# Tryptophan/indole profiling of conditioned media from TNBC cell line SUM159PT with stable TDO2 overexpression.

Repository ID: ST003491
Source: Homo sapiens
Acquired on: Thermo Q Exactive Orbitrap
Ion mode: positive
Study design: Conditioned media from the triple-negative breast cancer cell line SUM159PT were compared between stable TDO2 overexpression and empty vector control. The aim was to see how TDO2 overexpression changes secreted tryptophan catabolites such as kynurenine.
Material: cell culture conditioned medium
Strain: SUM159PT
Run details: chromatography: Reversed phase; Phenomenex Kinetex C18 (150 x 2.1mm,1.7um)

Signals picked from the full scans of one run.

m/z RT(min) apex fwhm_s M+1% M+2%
211.096 1.86 1.5e5 1 - -
361.200 1.86 1.4e5 2 - -
127.015 1.86 1.1e5 1 - -
171.138 1.86 8.8e4 2 - -
311.146 1.86 5.0e4 1 - -
228.136 1.86 4.8e4 1 - -
238.177 1.86 4.7e4 2 - -
89.068 1.86 4.7e4 9 - -
179.064 1.86 3.5e4 2 - -
213.185 1.86 3.5e4 5 - -
130.123 1.86 3.4e4 4 - -
129.091 1.86 2.8e4 7 - -
269.201 1.86 2.5e4 2 - -
285.169 1.86 2.2e4 4 - -
298.096 1.86 1.9e4 3 - -
272.185 1.86 1.7e4 3 - -
456.719 1.86 1.7e4 4 - -
103.955 1.86 1.6e4 5 - -
84.057 1.87 6.3e5 11 4 -
101.071 1.87 3.0e5 9 5 -
216.196 1.87 2.8e5 1 - -
186.131 1.87 2.7e5 9 - -
129.127 1.87 2.0e5 2 - -
222.146 1.87 1.0e5 2 - -
733.556 1.87 9.3e4 6 - -
809.515 1.87 8.0e4 5 - -
102.066 1.87 7.1e4 13 - -
111.117 1.87 5.3e4 2 - -
782.567 1.87 5.3e4 11 - -
830.495 1.87 4.8e4 6 - -
197.153 1.87 4.6e4 4 - -
217.143 1.87 2.9e4 1 - -
808.582 1.87 2.9e4 11 - -
333.206 1.87 2.8e4 2 - -
170.154 1.87 2.8e4 2 - -
705.580 1.87 2.7e4 4 - -
87.398 1.87 2.6e4 3 - -
201.148 1.87 2.5e4 3 - -
293.173 1.87 2.4e4 1 - -
84.619 1.87 1.9e4 5 - -
258.170 1.87 1.6e4 2 - -
786.600 1.88 5.8e5 8 46 -
200.164 1.88 2.9e5 2 12 -
856.511 1.88 2.4e5 7 53 -
703.574 1.88 1.9e5 6 - -
415.232 1.88 1.0e5 1 - -
455.224 1.88 5.8e4 2 - -
466.316 1.88 4.7e4 1 - -
163.148 1.88 4.0e4 2 - -
812.671 1.88 3.7e4 4 - -
84.508 1.88 3.5e4 4 - -
330.227 1.88 3.0e4 6 - -
768.553 1.88 2.9e4 5 - -
295.226 1.88 2.7e4 5 - -
245.211 1.88 2.1e4 3 - -
245.138 1.88 1.8e4 3 - -
301.284 1.88 5.5e5 2 17 -
266.172 1.88 4.9e5 2 13 -
832.511 1.88 2.7e5 5 48 -
355.063 1.88 1.5e5 5 22 -
198.185 1.88 1.2e5 2 - -
289.248 1.88 1.1e5 2 - -
152.016 1.88 9.2e4 2 - -
706.537 1.88 8.4e4 6 39 -
367.269 1.88 7.9e4 1 - -
255.206 1.88 7.8e4 2 - -
180.174 1.88 7.8e4 1 - -
384.295 1.88 6.9e4 2 - -
389.250 1.88 6.7e4 1 - -
450.269 1.88 6.4e4 1 - -
362.217 1.88 5.5e4 2 - -
367.172 1.88 5.3e4 3 - -
133.033 1.88 4.3e4 3 - -
327.179 1.88 3.5e4 2 - -
318.279 1.88 3.3e4 3 - -
181.158 1.88 3.3e4 3 - -
165.127 1.88 3.1e4 5 - -
806.496 1.88 1.9e4 5 - -
344.243 1.88 1.5e4 2 - -
230.248 1.89 5.1e5 1 14 -
171.149 1.89 3.1e5 2 9 -
285.289 1.89 1.4e5 1 - -
290.268 1.89 9.5e4 2 - -
240.232 1.89 7.9e4 3 - -
206.190 1.89 6.2e4 4 - -
316.284 1.89 5.9e4 2 - -
756.552 1.89 3.6e4 12 - -
390.248 1.89 2.8e4 2 - -
144.138 1.89 2.4e4 2 - -
526.313 1.89 2.4e4 6 - -
546.282 1.89 1.5e4 3 - -
718.537 1.89 2.9e4 4 - -
746.604 1.89 2.8e4 5 - -
87.398 1.89 2.6e4 2 - -
444.719 1.89 2.2e4 3 - -
809.651 1.89 1.9e4 2 - -
420.763 1.89 1.8e4 3 - -
205.097 1.89 1.4e4 2 - -
348.326 1.89 1.1e4 2 - -
76.039 1.90 3.9e5 3 - -
